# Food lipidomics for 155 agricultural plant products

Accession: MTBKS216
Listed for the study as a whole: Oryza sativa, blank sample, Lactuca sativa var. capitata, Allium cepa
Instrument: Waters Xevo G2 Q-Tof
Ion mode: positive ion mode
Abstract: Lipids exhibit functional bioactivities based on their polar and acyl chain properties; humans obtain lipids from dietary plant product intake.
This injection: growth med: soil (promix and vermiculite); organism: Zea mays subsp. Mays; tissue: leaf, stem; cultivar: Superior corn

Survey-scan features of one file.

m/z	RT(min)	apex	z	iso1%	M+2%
839.781	8.75	5.6e2	-	-	-
852.776	8.77	1.2e3	-	-	-
167.033	8.77	9.7e2	-	-	-
812.783	8.77	9.6e2	-	-	-
151.096	8.77	9.2e2	-	-	-
843.702	8.77	8.6e2	-	-	-
102.093	8.77	7.4e2	-	-	-
871.574	8.77	7.1e2	-	-	-
338.342	8.78	1.3e3	-	-	-
371.312	8.78	1.1e3	-	-	-
892.809	8.78	7.9e2	1	52	-
163.135	8.78	6.6e2	-	-	-
228.204	8.80	6.6e2	-	-	-
772.715	8.81	1.8e3	-	-	-
918.824	8.81	5.6e2	-	-	-
1146.355	8.81	5.0e2	-	-	-
690.509	8.83	2.0e3	-	-	-
1143.370	8.83	1.1e3	-	-	-
562.538	8.83	7.9e2	-	-	-
881.722	8.83	6.3e2	-	-	-
413.268	8.83	5.6e2	-	-	-
895.709	8.85	2.0e3	1	72	-
808.738	8.85	1.7e3	-	-	-
880.729	8.85	1.6e3	-	-	-
1144.380	8.85	1.3e3	-	-	-
846.743	8.85	1.2e3	-	-	-
795.717	8.85	8.2e2	-	-	-
783.745	8.87	1.3e3	1	23	-
835.751	8.87	9.6e2	-	-	-
691.496	8.87	8.4e2	-	-	-
815.716	8.87	7.9e2	-	-	-
781.720	8.87	6.6e2	-	-	-
1004.891	8.87	6.4e2	-	-	-
865.786	8.87	4.9e2	-	-	-
129.102	8.89	2.1e3	-	-	-
834.699	8.89	1.5e3	-	-	-
762.763	8.89	9.0e2	-	-	-
896.704	8.89	8.2e2	1	60	-
857.697	8.89	5.7e2	-	-	-
686.641	8.89	5.6e2	-	-	-
831.724	8.89	5.6e2	-	-	-
835.715	8.90	1.1e3	-	-	-
841.728	8.90	9.6e2	-	-	-
708.728	8.90	7.2e2	-	-	-
195.124	8.90	5.9e2	-	-	-
831.702	8.90	5.5e2	-	-	-
871.572	8.90	5.2e2	-	-	-
517.282	8.90	5.1e2	-	-	-
119.090	8.90	4.9e2	-	-	-
228.196	8.92	2.0e3	-	-	-
903.786	8.92	1.3e3	-	-	-
914.807	8.92	1.1e3	-	-	-
712.486	8.92	1.1e3	1	55	-
1035.867	8.92	7.8e2	-	-	-
1050.908	8.92	7.3e2	-	-	-
966.875	8.94	6.4e2	-	-	-
715.517	8.94	6.2e2	-	-	-
769.695	8.94	5.8e2	-	-	-
139.048	8.94	5.7e2	-	-	-
1122.919	8.94	5.5e2	-	-	-
921.741	8.96	1.6e3	-	-	-
659.655	8.96	8.7e2	-	-	-
943.843	8.96	5.9e2	-	-	-
712.680	8.98	1.4e3	-	-	-
399.346	8.98	1.4e3	-	-	-
688.486	8.98	1.2e3	1	24	-
834.758	8.98	1.0e3	-	-	-
906.734	8.98	9.9e2	-	-	-
711.687	8.98	7.4e2	1	67	-
967.858	8.98	6.9e2	-	-	-
393.293	8.98	6.2e2	-	-	-
780.707	8.98	5.1e2	-	-	-
768.711	9.00	1.0e3	-	-	-
736.696	9.00	8.7e2	-	-	-
193.140	9.00	8.1e2	-	-	-
904.807	9.00	7.8e2	-	-	-
923.716	9.00	5.5e2	-	-	-
477.359	9.00	4.7e2	-	-	-
823.759	9.01	1.7e3	-	-	-
792.695	9.01	7.3e2	-	-	-
853.784	9.01	5.6e2	-	-	-
427.378	9.02	2.2e3	-	-	-
690.502	9.02	1.7e3	-	-	-
582.614	9.02	1.6e3	-	-	-
866.786	9.02	1.4e3	-	-	-
279.159	9.02	1.3e3	-	-	-
820.728	9.02	1.3e3	-	-	-
921.712	9.02	1.1e3	-	-	-
762.712	9.02	9.9e2	-	-	-
182.190	9.02	9.3e2	-	-	-
444.405	9.02	8.2e2	-	-	-
915.817	9.02	6.5e2	-	-	-
754.701	9.02	6.4e2	-	-	-
806.716	9.02	5.3e2	-	-	-
228.200	9.02	2.2e3	-	-	-
409.381	9.02	2.0e3	1	29	-
794.716	9.02	1.5e3	-	-	-
690.625	9.02	1.3e3	-	-	-
852.796	9.02	1.1e3	-	-	-
193.149	9.02	6.1e2	-	-	-
